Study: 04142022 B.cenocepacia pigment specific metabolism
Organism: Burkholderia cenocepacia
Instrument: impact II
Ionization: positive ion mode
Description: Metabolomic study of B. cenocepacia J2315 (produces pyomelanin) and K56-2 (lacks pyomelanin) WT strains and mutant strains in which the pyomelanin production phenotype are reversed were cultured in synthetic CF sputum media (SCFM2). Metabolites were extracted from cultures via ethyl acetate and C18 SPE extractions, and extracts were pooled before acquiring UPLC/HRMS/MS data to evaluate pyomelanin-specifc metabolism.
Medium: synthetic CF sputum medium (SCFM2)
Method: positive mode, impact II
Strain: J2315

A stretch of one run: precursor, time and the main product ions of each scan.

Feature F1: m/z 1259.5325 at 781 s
VERY STRONG, >50%	1259.5275

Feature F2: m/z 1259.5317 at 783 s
VERY STRONG, >50%	1259.5276

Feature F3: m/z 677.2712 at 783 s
VERY STRONG, >50%	677.2689
STRONG, 15-50%	281.0989 367.1380
MEDIUM, 4-15%	195.0637 213.0729 299.1096 453.1723 539.2109 625.2440 674.7623 675.2673

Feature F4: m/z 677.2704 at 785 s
VERY STRONG, >50%	677.2697
STRONG, 15-50%	281.0999
MEDIUM, 4-15%	195.0636 299.1096 367.1371 385.1476 453.1720 539.2091 625.2476 674.7606 675.2667

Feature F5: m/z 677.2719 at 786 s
VERY STRONG, >50%	677.2698
STRONG, 15-50%	281.1003 367.1391
MEDIUM, 4-15%	195.0635 299.1124 385.1474 453.1727 539.2107 674.7619 675.2634
WEAK, <4%	213.0724 368.1391

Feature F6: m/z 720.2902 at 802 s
VERY STRONG, >50%	720.2865
MEDIUM, 4-15%	281.1006 299.1089 367.1372 453.1707 717.7803
WEAK, <4%	625.2430

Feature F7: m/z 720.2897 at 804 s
VERY STRONG, >50%	720.2869
MEDIUM, 4-15%	195.0636 281.0997 299.1096 367.1358 385.1506 453.1730 625.2436 717.7772
WEAK, <4%	213.0706 539.2117

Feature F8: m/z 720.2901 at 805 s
VERY STRONG, >50%	720.2856
STRONG, 15-50%	281.1001
MEDIUM, 4-15%	195.0632 299.1100 367.1365 385.1465 453.1762 539.2093 625.2452 717.7789
WEAK, <4%	69.0324 155.0702 213.0729 668.2643 717.2794

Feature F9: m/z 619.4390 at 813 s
VERY STRONG, >50%	301.1413 619.4392
STRONG, 15-50%	302.1450
MEDIUM, 4-15%	339.2505 413.9792 540.0049

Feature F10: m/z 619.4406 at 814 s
VERY STRONG, >50%	301.1412 619.4388
STRONG, 15-50%	302.1455
MEDIUM, 4-15%	339.2506 540.0071

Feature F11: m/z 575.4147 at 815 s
VERY STRONG, >50%	575.4125
MEDIUM, 4-15%	301.1406

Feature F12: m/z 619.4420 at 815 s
VERY STRONG, >50%	301.1420 619.4383
STRONG, 15-50%	302.1454
MEDIUM, 4-15%	339.2521 540.0081
WEAK, <4%	303.1462 477.9895 558.0156

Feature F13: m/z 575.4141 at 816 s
VERY STRONG, >50%	575.4125
MEDIUM, 4-15%	301.1415

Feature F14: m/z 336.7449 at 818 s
VERY STRONG, >50%	131.0016 280.2498 336.7442
STRONG, 15-50%	112.0275 224.1880

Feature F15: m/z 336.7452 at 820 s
VERY STRONG, >50%	131.0018 280.2510 336.7434
STRONG, 15-50%	224.1876 299.1898

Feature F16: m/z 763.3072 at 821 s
VERY STRONG, >50%	763.3061
MEDIUM, 4-15%	281.1003 367.1367 453.1734 760.8043
WEAK, <4%	299.1102 385.1484

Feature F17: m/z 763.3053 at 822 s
VERY STRONG, >50%	763.3063
MEDIUM, 4-15%	281.1004 299.1102 367.1387 453.1726 539.2133 760.8013 761.2985
WEAK, <4%	69.0326 155.0707 385.1480 668.2662 711.2792 760.2952

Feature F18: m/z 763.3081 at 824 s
VERY STRONG, >50%	281.1006 367.1373 453.1743 539.2114 763.3079
STRONG, 15-50%	299.1109 385.1480 471.1851 625.2489 711.2863
MEDIUM, 4-15%	69.0327 155.0708 195.0633 368.1414 383.1022 401.1128 454.1783 469.1390 540.2160 557.2208 625.7504 626.2506 634.2532 643.2595 668.2684 668.7681 677.2737 712.2910

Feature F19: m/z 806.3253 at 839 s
VERY STRONG, >50%	806.3229
MEDIUM, 4-15%	281.0998 367.1372 453.1734 803.3157 803.8167
WEAK, <4%	69.0326 155.0706 299.1084 385.1459 471.1810 539.2110 625.2449 711.2798 754.3027 763.3033 804.3231

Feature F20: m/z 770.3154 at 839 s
VERY STRONG, >50%	770.3127
MEDIUM, 4-15%	281.0989 767.8063

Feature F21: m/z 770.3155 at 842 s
VERY STRONG, >50%	281.0999 367.1361 453.1734 770.3140
STRONG, 15-50%	195.0630 295.1156 299.1096 368.1396 381.1530 385.1461 467.1898 539.2101
MEDIUM, 4-15%	69.0323 155.0705 213.0744 282.1037 313.1269 315.0742 382.1537 399.1647 401.1099 454.1767 471.1843 540.2129 553.2282 557.2229 625.2507 767.8055

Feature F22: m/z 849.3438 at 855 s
VERY STRONG, >50%	849.3410
MEDIUM, 4-15%	367.1357 453.1727 846.8341
WEAK, <4%	155.0705 281.0986 299.1094 385.1487 471.1830 539.2092 625.2480 711.2847 720.2844 797.3210 846.3378 847.3354

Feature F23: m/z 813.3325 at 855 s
VERY STRONG, >50%	813.3326
MEDIUM, 4-15%	367.1371
WEAK, <4%	810.8224

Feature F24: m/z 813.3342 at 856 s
VERY STRONG, >50%	813.3318
MEDIUM, 4-15%	810.8226 811.3327
WEAK, <4%	281.1016 367.1378 810.3234

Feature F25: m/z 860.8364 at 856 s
VERY STRONG, >50%	860.8335
STRONG, 15-50%	389.1183
MEDIUM, 4-15%	303.0822 367.1367 475.1555 561.1916 731.2760 817.3128 817.8151 818.3156 857.8210 858.3245 858.8252
WEAK, <4%	281.0995 647.2291

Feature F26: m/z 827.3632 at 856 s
VERY STRONG, >50%	155.0703
STRONG, 15-50%	69.0326 241.1077
MEDIUM, 4-15%	156.0740 173.0803 259.1187 327.1431 345.1558 431.1913 517.2260 603.2658 689.2974 824.3240 824.8213 825.3251
WEAK, <4%	87.0441

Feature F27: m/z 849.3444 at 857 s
VERY STRONG, >50%	849.3428
MEDIUM, 4-15%	281.1002 367.1369 385.1486 453.1737 539.2114
WEAK, <4%	69.0326 155.0710 299.1105 368.1391 401.1131 454.1787 469.1416 471.1842 540.2158 557.2240 625.2468 626.2490 643.2573 711.2843 711.7852 720.2862 754.3002 797.3177 806.8341 846.3350 846.8382 847.3394

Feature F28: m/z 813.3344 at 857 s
VERY STRONG, >50%	813.3314
WEAK, <4%	69.0324 155.0710 281.0995 299.1113 367.1365 385.1497 453.1748 761.3094 810.3222 810.8282 811.3258

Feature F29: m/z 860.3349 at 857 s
VERY STRONG, >50%	860.3339
MEDIUM, 4-15%	281.1007 303.0808 367.1381 389.1188 475.1552 817.3137 817.8193 857.3276 857.8267 858.3273
WEAK, <4%	390.1205 453.1712 561.1930 688.2637 731.2799 731.7831 774.8026

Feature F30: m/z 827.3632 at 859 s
VERY STRONG, >50%	155.0702
STRONG, 15-50%	69.0325 241.1077
MEDIUM, 4-15%	156.0736 173.0808 259.1175 327.1456 345.1548 431.1916 689.3010 824.3221 824.8254 825.3240
WEAK, <4%	87.0434 242.1106 517.2289 603.2641 775.3362 825.8278

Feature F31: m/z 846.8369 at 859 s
VERY STRONG, >50%	846.8364
STRONG, 15-50%	69.0326 155.0702 281.1001 299.1107 367.1369 385.1470 453.1732 471.1858 539.2110 625.2463 711.2818 754.2990 797.3177 806.3218
MEDIUM, 4-15%	173.0812 383.1008 401.1104 469.1391 720.2860

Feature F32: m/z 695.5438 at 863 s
VERY STRONG, >50%	365.2664
STRONG, 15-50%	353.2666 366.2705
WEAK, <4%	354.2700

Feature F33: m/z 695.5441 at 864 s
VERY STRONG, >50%	365.2662
STRONG, 15-50%	353.2664 366.2700
WEAK, <4%	354.2711

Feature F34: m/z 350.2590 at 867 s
VERY STRONG, >50%	112.0273 231.1432 350.2571
STRONG, 15-50%	121.0325 131.0012 313.2043

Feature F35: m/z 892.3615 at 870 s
VERY STRONG, >50%	892.3616
WEAK, <4%	69.0325 155.0706 281.1006 299.1106 367.1366 385.1467 453.1742 471.1841 539.2109 625.2454 797.3203 849.3443 889.3558 889.8603 890.3784 890.8593

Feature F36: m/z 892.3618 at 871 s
VERY STRONG, >50%	892.3612
MEDIUM, 4-15%	367.1361 453.1743
WEAK, <4%	69.0328 155.0705 281.1014 299.1118 368.1395 385.1476 454.1776 469.1418 471.1840 539.2113 557.2205 625.2480 643.2584 711.2864 754.3021 763.3013 763.8066 797.3183 798.3237 840.3362 849.8442 889.3536 889.8553 890.3586 890.8609

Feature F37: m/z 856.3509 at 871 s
VERY STRONG, >50%	856.3495
WEAK, <4%	155.0705 367.1393 385.1476 453.1723 539.2098 853.3434 853.8419 854.3494

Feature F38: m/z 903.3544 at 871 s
VERY STRONG, >50%	903.3538
MEDIUM, 4-15%	281.1006 303.0800 367.1374 389.1190 475.1575 561.1913 860.3329 860.8348 900.3492 900.8487 901.3456 901.8478
WEAK, <4%	390.1224 731.2778 774.2956 774.8008

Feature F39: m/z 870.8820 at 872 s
VERY STRONG, >50%	155.0703
STRONG, 15-50%	69.0326 241.1073 259.1186
MEDIUM, 4-15%	156.0743 173.0813 327.1443 345.1557 431.1917 689.3005 867.8432 868.3439 868.8489
WEAK, <4%	87.0433 242.1115 363.1639 517.2266 775.3392

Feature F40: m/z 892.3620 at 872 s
VERY STRONG, >50%	892.3609
MEDIUM, 4-15%	367.1369 453.1731 539.2109
WEAK, <4%	69.0321 155.0705 281.1005 299.1105 385.1478 454.1766 471.1827 540.2154 557.2199 625.2470 643.2562 711.2858 754.3031 754.7993 763.3076 797.3175 797.8234 798.3240 840.3350 849.3415 889.3548 889.8568 890.3624 890.8596

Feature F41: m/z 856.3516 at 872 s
VERY STRONG, >50%	856.3503
WEAK, <4%	155.0701 281.0994 367.1377 385.1483 453.1751 804.3209 853.3406 853.8444 854.3458

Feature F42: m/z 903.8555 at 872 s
VERY STRONG, >50%	903.8534
MEDIUM, 4-15%	303.0814 367.1367 389.1194 475.1567 561.1929 774.2981 860.3377 900.8484 901.3490
WEAK, <4%	217.0452 281.0977 390.1234 453.1754 476.1585 647.2274 733.2672 774.7947 775.2971 817.3146 860.8363 861.3354 900.3413 901.8469

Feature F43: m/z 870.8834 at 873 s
VERY STRONG, >50%	155.0704
STRONG, 15-50%	69.0327 241.1076 867.8431
MEDIUM, 4-15%	156.0740 173.0808 259.1181 327.1443 345.1554 431.1927 689.2986 867.3381 868.3450 868.8470
WEAK, <4%	242.1101 260.1214 517.2291 603.2630

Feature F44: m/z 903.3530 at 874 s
VERY STRONG, >50%	903.3502
STRONG, 15-50%	389.1191
MEDIUM, 4-15%	281.1005 303.0808 367.1365 475.1546 561.1921 647.2307 860.3323 901.3489
WEAK, <4%	217.0445 385.1465 390.1219 453.1725 476.1576 539.2081 562.1959 731.2780 731.7808 733.2681 774.2949 774.7958 817.3180 860.8351 861.3371 900.3413 900.8472 901.8489

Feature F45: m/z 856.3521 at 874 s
VERY STRONG, >50%	856.3495
MEDIUM, 4-15%	853.8459
WEAK, <4%	155.0695 239.2374 281.1006 299.1109 313.2739 367.1381 381.1522 385.1470 453.1737 467.1888 471.1827 523.3826 853.3398 854.3486

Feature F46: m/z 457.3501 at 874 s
VERY STRONG, >50%	457.3506
STRONG, 15-50%	438.3374
MEDIUM, 4-15%	130.0635 144.0800 168.0813 169.0856 382.3466 439.3401 455.3636

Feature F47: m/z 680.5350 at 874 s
VERY STRONG, >50%	353.2662
STRONG, 15-50%	350.2580 354.2700 515.3953
MEDIUM, 4-15%	231.1432 350.7599 515.8975
WEAK, <4%	516.3986

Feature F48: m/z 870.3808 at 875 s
VERY STRONG, >50%	155.0701
STRONG, 15-50%	69.0327 241.1079 867.3404 867.8411 868.3428
MEDIUM, 4-15%	156.0738 173.0802 259.1175 327.1437 345.1554 389.1193 431.1920 517.2272 868.8474
WEAK, <4%	242.1104 303.0814 603.2650

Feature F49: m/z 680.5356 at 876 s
VERY STRONG, >50%	353.2666
STRONG, 15-50%	350.2583 354.2700
MEDIUM, 4-15%	231.1439 350.7605 515.3959 515.8975

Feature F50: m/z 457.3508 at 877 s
VERY STRONG, >50%	457.3501
MEDIUM, 4-15%	144.0805 168.0814 382.3466 438.3382 439.3399 455.3653
WEAK, <4%	182.0950

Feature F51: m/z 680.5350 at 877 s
VERY STRONG, >50%	353.2665
STRONG, 15-50%	350.2588 354.2702
MEDIUM, 4-15%	231.1434 350.7602 515.3959 515.8971
